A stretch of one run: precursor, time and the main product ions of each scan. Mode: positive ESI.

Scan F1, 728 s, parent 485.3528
mzs = { 124.134, 139.109, 180.102, 187.031, 203.147, 227.033, 242.058, 254.221, 274.155, 292.049, 335.258, 355.088, 374.015, 401.313, 465.332, 466.333, 466.832, 469.352, 482.343, 483.266, 483.343, 485.352 };
intensities = { 4, 3, 2, 3, 3, 3, 3, 3, 3, 3, 3, 3, 3, 3, 7, 4, 3, 3, 3, 4, 23, 100 };

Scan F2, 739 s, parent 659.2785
mzs = { 107.087, 175.149, 188.104, 206.772, 215.162, 269.006, 308.304, 329.229, 335.253, 335.313, 336.257, 345.194, 379.293, 496.237, 510.041, 515.970, 536.203, 548.893, 563.368, 606.591, 657.394, 659.282 };
intensities = { 12, 12, 11, 11, 11, 12, 11, 11, 36, 12, 16, 15, 12, 11, 11, 12, 12, 13, 12, 15, 21, 100 };

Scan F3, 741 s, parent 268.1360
mzs = { 188.083, 189.093, 190.096, 194.081, 195.088, 196.096, 197.103, 202.097, 203.105, 204.112, 209.104, 210.111, 211.121, 216.095, 217.120, 219.138, 223.104, 224.109, 224.124, 231.118, 238.125, 239.127 };
intensities = { 22, 22, 22, 45, 60, 33, 26, 82, 37, 30, 100, 63, 25, 54, 41, 22, 41, 44, 53, 25, 98, 28 };

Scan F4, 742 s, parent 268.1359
mzs = { 187.073, 188.082, 189.089, 190.099, 194.087, 195.090, 197.105, 202.098, 203.104, 204.112, 209.105, 210.109, 211.115, 214.101, 216.099, 217.117, 218.121, 223.101, 224.115, 230.105, 238.125, 244.105 };
intensities = { 12, 14, 13, 25, 30, 25, 22, 56, 40, 27, 55, 39, 39, 16, 46, 36, 20, 33, 19, 13, 100, 13 };

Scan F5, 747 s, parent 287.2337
mzs = { 95.081, 105.066, 119.084, 121.098, 131.086, 133.101, 135.112, 142.079, 147.107, 157.099, 161.091, 175.107, 175.142, 189.125, 199.149, 201.048, 205.154, 210.879, 213.166, 215.176, 285.220, 287.233 };
intensities = { 23, 22, 25, 26, 19, 20, 23, 32, 20, 18, 17, 16, 21, 18, 26, 19, 17, 21, 23, 17, 39, 100 };

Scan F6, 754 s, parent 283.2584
mzs = { 50.013, 116.977, 121.100, 123.109, 131.079, 134.094, 135.115, 144.137, 149.132, 156.998, 157.100, 161.099, 163.149, 173.091, 191.181, 192.870, 201.052, 210.877, 210.900, 215.883, 238.875, 240.267 };
intensities = { 52, 40, 57, 40, 48, 87, 52, 56, 52, 42, 43, 43, 58, 53, 48, 100, 40, 44, 40, 74, 56, 42 };

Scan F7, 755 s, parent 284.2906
mzs = { 88.079, 94.062, 97.102, 102.092, 107.084, 115.962, 121.096, 124.077, 133.100, 136.043, 145.097, 147.112, 153.063, 157.098, 161.094, 163.150, 202.865, 228.878, 230.881, 238.870, 240.905, 284.290 };
intensities = { 13, 10, 11, 12, 16, 12, 19, 11, 11, 11, 11, 17, 11, 18, 10, 12, 17, 15, 20, 12, 12, 100 };

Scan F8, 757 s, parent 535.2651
mzs = { 435.210, 435.247, 436.250, 437.262, 447.217, 448.218, 448.253, 449.229, 450.228, 461.231, 462.237, 463.280, 476.255, 492.245, 506.231, 507.267, 508.262, 509.283, 510.292, 520.242, 533.251, 535.265 };
intensities = { 2, 4, 2, 3, 3, 2, 2, 5, 2, 2, 3, 6, 2, 2, 3, 8, 3, 7, 3, 3, 2, 100 };

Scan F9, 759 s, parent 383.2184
mzs = { 57.923, 109.103, 114.091, 131.011, 135.114, 143.090, 149.130, 172.988, 175.000, 175.986, 189.009, 191.180, 199.022, 201.023, 241.280, 248.246, 303.308, 305.254, 319.066, 336.147, 338.336, 383.222 };
intensities = { 12, 9, 17, 11, 15, 11, 10, 9, 16, 10, 13, 12, 14, 24, 11, 10, 24, 10, 11, 10, 16, 100 };

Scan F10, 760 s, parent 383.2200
mzs = { 116.966, 119.087, 135.116, 140.977, 168.999, 170.033, 170.993, 176.984, 177.994, 189.001, 191.007, 201.019, 215.012, 239.145, 254.244, 270.116, 303.297, 338.342, 339.237, 342.117, 367.293, 383.220 };
intensities = { 8, 8, 13, 7, 8, 8, 11, 7, 8, 8, 10, 9, 10, 7, 8, 8, 14, 11, 9, 8, 9, 100 };

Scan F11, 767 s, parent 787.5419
mzs = { 45.910, 133.103, 145.046, 172.084, 184.074, 191.093, 204.089, 243.217, 254.146, 307.188, 319.258, 363.284, 371.001, 383.224, 395.252, 482.327, 533.304, 563.393, 583.215, 647.572, 653.779, 787.544 };
intensities = { 13, 14, 14, 13, 27, 12, 12, 14, 12, 12, 15, 15, 12, 12, 16, 12, 15, 13, 13, 13, 16, 100 };

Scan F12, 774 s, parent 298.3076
mzs = { 102.093, 107.969, 112.152, 114.093, 115.967, 124.041, 135.113, 144.995, 146.056, 157.098, 184.174, 201.859, 203.102, 203.882, 226.074, 231.957, 247.238, 255.122, 257.249, 258.238, 281.231, 298.309 };
intensities = { 8, 6, 7, 6, 6, 7, 7, 7, 6, 7, 7, 9, 7, 6, 7, 7, 7, 7, 8, 7, 6, 100 };

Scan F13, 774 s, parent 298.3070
mzs = { 93.067, 102.090, 105.070, 116.110, 121.100, 128.106, 130.073, 136.066, 148.146, 152.149, 161.039, 161.140, 164.947, 177.164, 204.885, 222.098, 230.877, 235.098, 241.166, 257.244, 265.254, 298.306 };
intensities = { 8, 8, 8, 10, 8, 8, 8, 9, 8, 8, 8, 9, 8, 10, 11, 10, 8, 8, 11, 13, 8, 100 };

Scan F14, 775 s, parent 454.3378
mzs = { 150.027, 155.092, 159.000, 169.029, 172.047, 174.019, 187.010, 202.878, 207.222, 214.097, 215.174, 225.193, 234.154, 242.105, 245.139, 252.084, 269.023, 300.160, 392.263, 414.271, 423.330, 454.338 };
intensities = { 13, 13, 13, 15, 33, 13, 17, 13, 15, 15, 13, 19, 15, 15, 14, 14, 17, 13, 15, 14, 17, 100 };

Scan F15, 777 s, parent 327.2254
mzs = { 114.984, 115.962, 116.971, 119.954, 124.084, 135.116, 159.042, 163.142, 180.174, 192.870, 215.883, 225.026, 229.057, 232.860, 233.903, 253.054, 256.067, 256.885, 261.252, 268.847, 286.291, 327.227 };
intensities = { 9, 9, 17, 10, 14, 10, 10, 9, 9, 10, 20, 10, 9, 10, 15, 9, 11, 10, 9, 11, 9, 100 };

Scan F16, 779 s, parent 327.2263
mzs = { 93.067, 103.091, 140.067, 148.088, 171.120, 173.061, 204.854, 210.883, 212.871, 214.894, 215.098, 215.886, 220.868, 233.896, 238.876, 251.170, 261.890, 262.800, 281.201, 325.159, 325.215, 327.226 };
intensities = { 12, 12, 11, 10, 11, 11, 11, 13, 15, 12, 16, 14, 17, 15, 13, 11, 14, 14, 12, 13, 15, 100 };

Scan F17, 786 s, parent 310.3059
mzs = { 105.013, 125.127, 126.098, 128.104, 131.049, 163.146, 164.106, 186.092, 191.142, 193.197, 198.180, 200.910, 204.890, 204.936, 230.862, 233.064, 237.200, 239.887, 245.961, 251.107, 254.858, 310.308 };
intensities = { 12, 12, 11, 10, 11, 13, 11, 11, 11, 12, 10, 12, 13, 11, 23, 10, 10, 11, 11, 11, 11, 100 };

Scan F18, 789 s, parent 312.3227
mzs = { 102.086, 103.073, 116.105, 130.123, 138.126, 149.026, 159.080, 170.147, 173.068, 186.179, 187.186, 197.054, 197.093, 241.091, 256.066, 256.258, 265.096, 268.140, 294.218, 296.254, 310.308, 312.321 };
intensities = { 9, 8, 16, 8, 9, 9, 9, 8, 12, 8, 8, 9, 8, 8, 13, 16, 8, 9, 9, 9, 21, 100 };

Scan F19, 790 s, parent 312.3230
mzs = { 124.119, 130.120, 137.019, 139.006, 140.074, 158.189, 171.001, 175.112, 176.992, 184.987, 201.118, 207.113, 211.773, 223.083, 239.007, 255.065, 256.073, 269.219, 270.944, 294.181, 310.302, 312.320 };
intensities = { 10, 8, 11, 12, 9, 9, 9, 8, 10, 8, 11, 9, 10, 9, 10, 15, 19, 11, 9, 9, 20, 100 };

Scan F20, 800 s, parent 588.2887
mzs = { 243.145, 259.101, 273.117, 285.196, 286.126, 288.146, 289.148, 290.150, 298.341, 299.136, 300.137, 301.152, 302.155, 302.230, 303.166, 304.155, 464.209, 466.220, 515.253, 560.244, 569.380, 588.287 };
intensities = { 3, 3, 2, 2, 5, 36, 9, 3, 2, 16, 10, 100, 30, 3, 2, 3, 2, 4, 2, 2, 2, 5 };

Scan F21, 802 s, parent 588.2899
mzs = { 138.052, 166.088, 174.082, 177.988, 184.920, 206.133, 210.119, 227.121, 250.742, 259.148, 273.157, 277.127, 288.142, 288.210, 289.150, 299.140, 300.288, 301.152, 302.156, 339.245, 419.487, 493.396 };
intensities = { 9, 10, 9, 9, 9, 10, 9, 10, 11, 15, 17, 9, 35, 10, 10, 25, 9, 100, 26, 10, 9, 9 };

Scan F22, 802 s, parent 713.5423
mzs = { 147.110, 149.132, 161.130, 177.162, 181.064, 201.157, 221.156, 222.146, 232.043, 235.167, 243.214, 247.166, 320.848, 339.271, 349.340, 357.273, 358.282, 359.032, 588.200, 641.935, 710.018, 711.634 };
intensities = { 11, 12, 19, 18, 14, 16, 19, 12, 11, 20, 11, 22, 11, 13, 12, 100, 37, 11, 12, 12, 12, 12 };

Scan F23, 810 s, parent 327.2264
mzs = { 150.002, 151.149, 162.098, 168.174, 186.217, 202.871, 206.062, 210.884, 213.091, 215.886, 222.862, 229.901, 233.895, 235.892, 243.009, 243.888, 261.898, 266.155, 325.166, 325.201, 325.226, 327.225 };
intensities = { 9, 11, 12, 9, 10, 11, 10, 13, 10, 15, 12, 9, 9, 9, 9, 11, 10, 10, 13, 12, 12, 100 };

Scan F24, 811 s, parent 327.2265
mzs = { 124.088, 141.128, 159.000, 165.110, 202.868, 207.196, 210.879, 212.865, 215.197, 220.859, 233.900, 235.898, 255.116, 256.253, 268.114, 284.297, 303.364, 325.202, 325.311, 325.336, 325.399, 327.225 };
intensities = { 8, 9, 9, 9, 8, 9, 11, 11, 8, 9, 14, 11, 8, 21, 9, 15, 9, 12, 9, 9, 9, 100 };

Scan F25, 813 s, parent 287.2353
mzs = { 115.052, 115.962, 116.970, 117.961, 143.042, 192.873, 199.144, 202.865, 210.880, 211.148, 214.981, 215.891, 217.885, 220.865, 222.859, 228.890, 230.859, 233.889, 235.893, 238.869, 285.217, 287.231 };
intensities = { 22, 20, 22, 22, 20, 24, 24, 30, 41, 20, 28, 26, 31, 24, 23, 27, 20, 28, 21, 35, 47, 100 };

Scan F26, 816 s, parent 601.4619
mzs = { 101.077, 115.967, 162.927, 163.119, 165.093, 222.200, 229.115, 239.238, 289.993, 295.062, 321.212, 335.117, 343.215, 357.201, 391.194, 395.207, 480.137, 487.059, 495.332, 547.672, 556.551, 601.461 };
intensities = { 11, 10, 10, 10, 11, 11, 10, 9, 9, 12, 12, 10, 9, 9, 10, 10, 9, 9, 11, 9, 9, 100 };

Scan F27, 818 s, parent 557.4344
mzs = { 101.095, 109.100, 187.052, 188.066, 236.182, 244.117, 254.242, 258.014, 264.155, 266.922, 278.147, 284.832, 294.185, 300.891, 315.089, 358.712, 363.285, 370.191, 428.724, 513.349, 513.382, 557.436 };
intensities = { 6, 4, 5, 4, 4, 6, 4, 4, 5, 5, 4, 4, 4, 5, 5, 4, 4, 4, 4, 4, 5, 100 };

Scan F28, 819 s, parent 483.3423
mzs = { 147.043, 154.133, 163.142, 173.056, 177.130, 189.155, 209.116, 228.992, 247.207, 271.203, 289.056, 295.176, 310.339, 351.248, 358.652, 437.344, 438.116, 439.282, 480.558, 481.289, 481.326, 483.340 };
intensities = { 12, 12, 11, 11, 12, 11, 12, 14, 11, 10, 12, 12, 12, 11, 12, 10, 11, 11, 15, 27, 10, 100 };

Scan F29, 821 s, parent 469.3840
mzs = { 105.065, 140.070, 140.984, 146.980, 162.912, 175.109, 187.002, 199.033, 199.083, 239.084, 242.000, 261.153, 277.187, 293.101, 404.707, 415.337, 423.160, 428.276, 452.905, 467.372, 467.543, 469.383 };
intensities = { 2, 2, 2, 2, 2, 2, 2, 2, 2, 2, 1, 2, 2, 2, 2, 2, 2, 2, 2, 4, 2, 100 };

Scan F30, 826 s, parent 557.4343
mzs = { 83.029, 114.102, 162.914, 180.864, 185.153, 201.017, 227.880, 268.108, 270.280, 286.056, 293.207, 370.799, 377.038, 430.073, 446.653, 466.182, 492.941, 510.699, 521.246, 537.099, 555.389, 557.438 };
intensities = { 15, 10, 11, 11, 11, 9, 9, 12, 11, 12, 10, 11, 11, 10, 12, 11, 14, 9, 10, 11, 10, 100 };

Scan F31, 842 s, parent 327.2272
mzs = { 98.100, 100.073, 115.963, 117.959, 136.071, 140.129, 145.099, 196.099, 210.882, 230.892, 232.855, 232.898, 233.895, 238.879, 256.265, 261.894, 267.169, 269.161, 270.921, 282.714, 325.206, 327.227 };
intensities = { 7, 7, 12, 7, 8, 8, 7, 8, 16, 7, 12, 9, 15, 12, 10, 11, 7, 7, 7, 7, 24, 100 };

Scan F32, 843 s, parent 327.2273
mzs = { 122.025, 124.067, 148.081, 150.020, 166.996, 210.883, 211.898, 215.892, 220.866, 233.893, 238.878, 240.878, 243.880, 257.266, 260.938, 261.888, 263.890, 280.922, 284.279, 301.064, 325.216, 327.225 };
intensities = { 10, 9, 9, 9, 8, 11, 9, 15, 9, 14, 8, 10, 13, 9, 11, 13, 14, 9, 10, 10, 19, 100 };

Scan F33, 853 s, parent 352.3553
mzs = { 118.070, 126.054, 132.989, 133.100, 153.987, 156.989, 169.119, 180.097, 184.170, 185.136, 201.076, 201.167, 211.011, 246.202, 284.293, 292.143, 303.975, 305.238, 326.060, 350.184, 350.342, 352.355 };
intensities = { 9, 9, 11, 11, 9, 9, 11, 10, 11, 9, 9, 10, 9, 10, 13, 10, 14, 9, 9, 17, 10, 100 };

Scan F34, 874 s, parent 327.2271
mzs = { 115.962, 117.973, 120.971, 150.025, 192.867, 199.145, 202.862, 210.886, 211.875, 212.880, 217.881, 222.860, 230.888, 233.895, 235.888, 239.179, 240.891, 245.878, 253.928, 256.264, 263.897, 327.227 };
intensities = { 24, 12, 17, 14, 22, 12, 12, 21, 13, 17, 19, 14, 14, 17, 16, 13, 17, 20, 12, 15, 13, 100 };

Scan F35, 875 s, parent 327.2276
mzs = { 100.957, 115.962, 150.028, 159.086, 192.876, 210.880, 215.887, 220.204, 221.867, 224.884, 228.905, 230.857, 232.949, 233.897, 238.875, 240.872, 243.894, 261.894, 263.889, 304.697, 325.211, 327.228 };
intensities = { 12, 21, 12, 12, 22, 15, 17, 11, 10, 11, 12, 14, 11, 25, 12, 11, 20, 16, 16, 11, 13, 100 };

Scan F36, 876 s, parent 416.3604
mzs = { 95.082, 115.112, 119.083, 122.073, 124.834, 150.067, 151.073, 152.077, 163.068, 165.917, 167.107, 177.084, 180.108, 187.032, 187.119, 191.108, 263.749, 305.204, 353.196, 360.152, 373.361, 408.841 };
intensities = { 10, 13, 15, 11, 10, 30, 100, 23, 10, 10, 11, 9, 12, 9, 10, 29, 12, 10, 12, 11, 10, 9 };

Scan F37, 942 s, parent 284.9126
mzs = { 115.966, 185.874, 192.870, 202.865, 204.864, 210.883, 212.876, 215.890, 217.181, 217.882, 220.871, 228.895, 230.876, 230.888, 231.871, 232.867, 233.899, 234.906, 235.896, 238.880, 240.870, 251.908 };
intensities = { 61, 27, 29, 20, 30, 100, 28, 28, 18, 36, 31, 25, 29, 30, 28, 30, 39, 32, 27, 20, 25, 25 };

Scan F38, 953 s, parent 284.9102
mzs = { 115.964, 116.975, 117.956, 177.131, 192.873, 193.874, 194.869, 194.889, 202.863, 204.863, 210.883, 212.877, 220.874, 228.901, 229.890, 230.876, 232.855, 233.898, 235.894, 238.883, 251.917, 261.892 };
intensities = { 49, 23, 19, 16, 42, 16, 22, 17, 26, 25, 100, 36, 37, 21, 19, 32, 40, 41, 39, 20, 20, 17 };

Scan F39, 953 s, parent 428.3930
mzs = { 144.997, 150.133, 158.961, 163.065, 168.006, 186.984, 187.145, 190.899, 199.022, 201.132, 203.907, 225.171, 261.190, 269.075, 327.162, 361.858, 373.402, 383.101, 385.197, 412.372, 425.355, 428.391 };
intensities = { 12, 14, 10, 10, 14, 9, 11, 12, 16, 11, 9, 11, 12, 12, 11, 10, 12, 9, 12, 9, 12, 100 };

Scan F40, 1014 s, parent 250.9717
mzs = { 62.978, 98.968, 99.986, 115.960, 116.965, 117.965, 133.968, 135.042, 141.961, 146.901, 151.872, 152.068, 161.012, 165.000, 173.135, 187.883, 201.863, 207.908, 219.931, 235.094, 242.893, 246.940 };
intensities = { 12, 13, 13, 100, 12, 13, 46, 13, 17, 15, 15, 13, 15, 20, 13, 14, 18, 13, 15, 12, 12, 15 };

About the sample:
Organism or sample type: Homo sapiens
Mass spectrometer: maXis
Study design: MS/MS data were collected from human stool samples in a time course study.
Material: stool
Method: maXis instrument, MS/MS
Title: Human Stool Study from Human Stool
